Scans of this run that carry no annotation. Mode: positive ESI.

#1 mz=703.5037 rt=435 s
99.0741; 6
101.0937; 5
108.0810; 10
117.0886; 15
137.1013; 10
159.1353; 5
175.1290; 15
195.1444; 5
225.1668; 6
233.1741; 10
234.1778; 5
267.1970; 6
291.2108; 9
295.0619; 5
295.1589; 6
309.2803; 7
349.2589; 6
365.1356; 100
366.1335; 17
405.2039; 5
483.0831; 6
549.3641; 6
594.9855; 5
612.3876; 5
664.1392; 5
681.0588; 6
700.6166; 5
701.4166; 5

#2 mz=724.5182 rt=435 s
117.0862; 35
175.1337; 22
187.1451; 23
207.1479; 20
233.1756; 20
234.1030; 21
245.1521; 21
267.2585; 30
311.2279; 23
319.1768; 22
350.6930; 25
379.2318; 20
387.7338; 19
495.2691; 37
497.3022; 26
503.3467; 20
551.3338; 66
552.3347; 44
607.3983; 30
608.3929; 24
663.3980; 29
663.4501; 100
664.4662; 48
665.4600; 32
685.4355; 61
702.4214; 23
716.5212; 21
721.5883; 19

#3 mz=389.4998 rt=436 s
91.0459; 21
109.0960; 24
133.0803; 17
149.0199; 22
189.9702; 28
225.0222; 18
235.2431; 19
244.9353; 25
251.0483; 17
253.1440; 21
261.0604; 21
275.0385; 20
284.2398; 15
293.1750; 16
294.9847; 18
296.3296; 100
303.0928; 17
334.2920; 16
337.0519; 15
348.0022; 19
349.0670; 20
350.3799; 19
355.1660; 14
357.9700; 17
367.9948; 27
387.2011; 36
387.2224; 36
387.2684; 27

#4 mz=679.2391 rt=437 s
337.1049; 49
338.1046; 7
365.1359; 100
366.1387; 28

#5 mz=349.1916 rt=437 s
101.0570; 60
143.0545; 56
182.0238; 51
239.1459; 44
241.2130; 56
250.9827; 51
252.9872; 53
266.1488; 46
284.1819; 42
295.6866; 70
296.1804; 74
301.9918; 42
307.0637; 37
329.3581; 42
331.1868; 60
347.1561; 100
347.2037; 49

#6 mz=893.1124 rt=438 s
89.0531; 23
147.1157; 11
215.0486; 11
221.0649; 13
244.1826; 11
281.2494; 37
282.2516; 21
303.0082; 13
357.0677; 16
360.2390; 12
466.8025; 13
467.3210; 11
467.8062; 11
525.3558; 14
549.4940; 12
555.3513; 11
621.4191; 16
707.4521; 11
849.1705; 14
855.0764; 12
859.6055; 15
888.6674; 11
890.1371; 39
890.6177; 34
891.0554; 13
891.1365; 18
891.1900; 12
893.1176; 100

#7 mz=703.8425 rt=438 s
111.0504; 4
117.0875; 15
137.1018; 4
146.1097; 5
152.0830; 5
175.1287; 15
204.1532; 6
233.1720; 8
251.1690; 7
291.2273; 7
337.0978; 4
349.2656; 5
365.1353; 100
366.1417; 9
407.2956; 4
522.3322; 4
637.9446; 5
697.8533; 8

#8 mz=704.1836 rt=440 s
99.0724; 12
100.0772; 6
115.0713; 12
117.0873; 30
125.0872; 7
157.1207; 10
175.1306; 17
231.1626; 5
255.0556; 5
262.1624; 5
265.1310; 5
266.1727; 6
291.2164; 5
338.1076; 5
349.2589; 15
365.1371; 100
366.1382; 27
367.1369; 6
367.2686; 6
383.2774; 6
387.1954; 6
393.9806; 5
429.0135; 5
517.3103; 5
594.0208; 5
658.4727; 5
687.4277; 5
690.5095; 7

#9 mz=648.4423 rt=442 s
337.1049; 100
338.1043; 11
648.4423; 11

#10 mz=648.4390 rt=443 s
337.1046; 100
338.1078; 11
648.4407; 21

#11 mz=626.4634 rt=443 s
87.0372; 4
117.0864; 14
212.9128; 5
245.9327; 5
269.9407; 5
288.9441; 5
289.9513; 4
331.9540; 6
413.9770; 5
478.9942; 11
541.0109; 9
559.0175; 4
622.0303; 5
623.0325; 100
624.0311; 28

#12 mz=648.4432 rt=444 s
337.1049; 100
338.1050; 17
648.4415; 19

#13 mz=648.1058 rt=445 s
337.1046; 100
338.1118; 10
648.1089; 38

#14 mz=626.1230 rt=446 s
175.1324; 4
245.9394; 5
247.9307; 5
287.9473; 5
351.9580; 4
540.0063; 4
541.0091; 5
622.0291; 22
623.0314; 100
624.0325; 20

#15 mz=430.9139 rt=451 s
82.9372; 6
90.9733; 12
158.9587; 10
216.9249; 7
219.0336; 5
226.9514; 100
228.9559; 5
258.1571; 9
262.1463; 5
281.0629; 7
293.0494; 9
294.9348; 5
308.1918; 10
320.8506; 7
360.1600; 6
360.9754; 6
371.1229; 6
392.0196; 5
399.1581; 7
402.1248; 5
407.2315; 5
428.1925; 5
429.3205; 8

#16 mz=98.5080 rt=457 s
77.9928; 12
79.0120; 7
86.9983; 57
88.0007; 8
89.9464; 5
90.9414; 5
96.0049; 100
97.0026; 9

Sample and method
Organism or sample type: Homo sapiens
Mass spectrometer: maXis
Clinical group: healthy
Material: skin
Study: DrugMetabolism
